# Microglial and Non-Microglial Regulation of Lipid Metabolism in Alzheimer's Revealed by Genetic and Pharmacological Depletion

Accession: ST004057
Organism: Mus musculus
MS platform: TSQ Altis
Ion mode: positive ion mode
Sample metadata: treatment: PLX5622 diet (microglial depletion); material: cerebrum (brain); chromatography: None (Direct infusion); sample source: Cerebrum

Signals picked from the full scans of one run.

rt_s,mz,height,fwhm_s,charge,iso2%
412,690.3,2.7e5,5,-,-
412,873.9,2.4e5,13,-,-
412,614.3,1.8e5,19,-,-
412,602.9,1.7e5,10,-,-
413,947.7,2.8e5,148,-,-
413,884.8,2.7e5,5,-,-
413,983.1,2.6e5,11,-,-
413,955.8,2.6e5,136,-,-
413,686.4,2.3e5,141,-,-
413,649.0,2.2e5,15,-,-
413,622.2,1.9e5,3,-,-
414,903.3,2.6e5,135,-,-
414,952.1,2.6e5,12,-,-
414,998.2,2.6e5,47,-,-
414,940.1,2.5e5,9,-,-
414,957.2,2.2e5,6,-,-
414,665.5,1.9e5,6,-,-
415,992.2,2.6e5,11,-,-
415,976.2,2.4e5,12,-,-
415,639.8,1.9e5,130,-,-
415,628.7,1.5e5,7,-,-
416,978.5,2.7e5,179,1,-
416,658.7,2.3e5,17,-,-
416,650.7,2.2e5,14,-,-
416,628.4,2.1e5,15,-,-
416,638.6,1.8e5,4,-,-
417,911.7,2.8e5,137,-,-
417,977.7,2.7e5,8,-,-
417,663.5,2.6e5,40,-,-
417,662.6,2.0e5,25,-,-
417,643.0,1.8e5,6,-,-
417,605.8,1.7e5,141,-,-
418,996.5,2.7e5,188,-,-
418,981.8,2.7e5,139,-,-
418,964.4,2.6e5,138,-,-
418,993.9,2.6e5,135,-,-
418,917.1,2.5e5,131,-,-
418,659.7,2.4e5,146,-,-
418,634.9,2.1e5,140,-,-
418,664.4,2.1e5,18,-,-
418,690.8,2.7e5,6,-,-
418,987.2,2.7e5,142,-,-
418,644.8,2.4e5,130,-,-
418,962.5,2.3e5,130,-,-
418,906.9,2.2e5,132,-,-
419,997.9,2.6e5,136,-,-
419,620.5,2.0e5,156,-,-
419,660.5,1.9e5,144,-,-
420,957.0,2.6e5,136,-,-
420,659.0,2.6e5,124,-,-
420,980.9,2.6e5,146,-,-
420,924.1,2.4e5,132,-,-
541,883.5,2.7e5,136,-,-
541,720.2,2.6e5,136,-,-
541,948.1,2.5e5,131,-,-
541,663.1,2.2e5,129,-,-
541,988.2,2.2e5,131,-,-
543,950.2,2.7e5,138,-,-
543,930.3,2.1e5,126,-,-
543,672.2,2.1e5,131,-,-
543,626.2,1.9e5,130,-,-
544,827.1,2.7e5,17,-,-
544,993.1,2.5e5,141,-,-
544,933.0,2.2e5,141,-,-
544,564.4,2.1e5,29,-,-
544,488.3,2.1e5,21,-,-
544,661.9,1.9e5,132,-,-
544,511.2,1.9e5,9,-,-
545,574.6,2.7e5,18,-,-
545,997.6,2.7e5,155,-,-
545,935.9,2.4e5,14,-,-
545,939.0,2.2e5,141,-,-
545,583.3,2.1e5,13,-,-
547,910.2,2.7e5,137,-,-
547,928.9,2.6e5,141,-,-
547,706.2,2.5e5,132,-,-
547,614.5,1.9e5,133,-,-
548,871.2,2.7e5,133,-,-
548,977.2,2.6e5,135,-,-
548,507.2,2.5e5,16,-,-
548,399.2,2.3e5,59,-,-
548,956.1,2.3e5,132,-,-
548,557.2,1.8e5,17,-,-
549,417.2,2.7e5,60,-,-
549,905.3,2.7e5,145,-,-
549,621.0,2.6e5,8,-,-
549,495.2,2.2e5,14,-,-
550,997.2,2.6e5,134,-,-
550,981.5,2.6e5,25,-,-
550,977.8,2.2e5,12,-,-
550,569.3,2.0e5,14,-,-
552,551.1,2.7e5,12,-,-
552,387.1,2.3e5,60,-,-
552,641.6,2.2e5,146,-,-
552,554.4,2.0e5,12,-,-
552,492.3,1.9e5,26,-,-
552,581.3,1.9e5,12,-,-
553,863.1,2.4e5,17,-,-
553,472.2,2.1e5,35,-,-
553,510.9,2.0e5,10,-,-
553,473.2,1.9e5,14,-,-
554,908.9,2.8e5,13,-,-
554,573.5,2.6e5,14,-,-
554,902.0,2.5e5,25,-,-
554,995.7,2.1e5,8,-,-
554,666.3,1.9e5,14,-,-
556,487.3,2.5e5,20,-,-
556,571.5,2.5e5,20,-,-
556,611.0,2.1e5,26,-,-
557,969.5,2.8e5,153,-,-
557,943.0,2.7e5,12,-,-
557,911.4,2.7e5,21,-,-
557,515.3,2.6e5,30,-,-
557,972.8,2.3e5,14,-,-
557,963.8,2.2e5,22,-,-
557,664.9,2.1e5,20,-,-
557,650.4,1.7e5,12,-,-
558,991.7,2.4e5,20,-,-
558,558.2,2.3e5,17,-,-
560,938.2,2.7e5,175,-,-
560,992.6,2.7e5,18,-,-
560,383.1,2.6e5,60,-,-
560,597.3,2.3e5,27,-,-
560,585.5,1.8e5,9,-,-
561,909.6,2.7e5,151,-,-
561,997.6,2.6e5,21,-,-
561,931.0,2.6e5,7,-,-
561,483.2,1.8e5,29,-,-
562,641.3,2.5e5,13,-,-
562,651.8,2.5e5,14,-,-
562,678.3,2.4e5,148,-,-
562,907.9,2.4e5,21,-,-
562,633.9,2.3e5,12,-,-
562,667.0,2.3e5,20,-,-
562,429.2,2.2e5,38,-,-
562,924.3,2.0e5,10,-,-
562,501.0,2.0e5,14,-,-
562,552.3,1.9e5,30,-,-
562,587.1,1.7e5,10,-,-
564,883.1,2.8e5,13,-,-
564,622.4,2.5e5,153,-,-
564,563.2,2.4e5,16,-,-
564,589.0,2.1e5,14,-,-
564,658.6,1.9e5,22,-,-
565,633.1,2.8e5,9,-,-
565,952.0,2.4e5,18,-,-
565,956.7,2.4e5,12,-,-
565,871.0,2.4e5,10,-,-
565,971.3,2.4e5,12,-,-
565,455.2,1.7e5,8,-,-
566,686.5,2.1e5,14,-,-
567,980.6,2.6e5,8,-,-
567,924.7,2.5e5,27,-,-
567,987.0,2.5e5,23,-,-
567,627.2,2.5e5,22,-,-
569,969.1,2.7e5,8,-,-
569,558.5,2.6e5,206,-,-
569,934.8,2.6e5,13,-,-
569,357.1,2.6e5,60,-,-
569,616.5,2.3e5,154,-,-
569,389.1,2.2e5,59,-,-
569,557.2,2.1e5,13,-,-
569,618.2,1.9e5,14,-,-
569,496.2,1.8e5,9,-,-
570,929.3,2.5e5,21,-,-
570,663.4,2.4e5,39,-,-
570,487.1,2.3e5,14,-,-
571,966.8,2.7e5,18,1,-
571,891.6,2.6e5,26,-,-
571,988.0,2.5e5,20,-,-
571,634.8,2.2e5,8,-,-
571,415.1,2.1e5,60,-,-
571,641.0,1.8e5,18,-,-
571,401.2,1.8e5,18,-,-
573,974.5,2.8e5,178,1,-
573,990.2,2.7e5,17,-,-
573,970.4,2.7e5,12,-,-
573,994.4,2.4e5,16,-,-
573,560.3,2.4e5,34,-,-
573,933.2,2.2e5,12,-,-
573,619.6,2.0e5,9,-,-
573,562.0,1.5e5,10,-,-
574,973.0,2.8e5,10,-,-
574,873.7,2.6e5,9,-,-
574,594.4,2.6e5,29,-,-
574,715.1,2.6e5,8,-,-
574,979.2,2.3e5,8,-,-
574,992.1,2.2e5,13,-,-
574,592.4,2.0e5,9,-,-
575,596.3,2.7e5,36,-,-
575,617.4,2.7e5,187,-,-
575,892.3,2.6e5,30,-,-
575,942.3,2.6e5,9,-,-
575,488.2,2.5e5,34,-,-
575,449.2,2.4e5,60,-,-
575,450.2,2.3e5,39,-,-
575,649.4,2.3e5,27,-,-
575,392.2,2.1e5,40,-,-
575,455.1,2.1e5,26,-,-
575,939.8,2.0e5,12,-,-
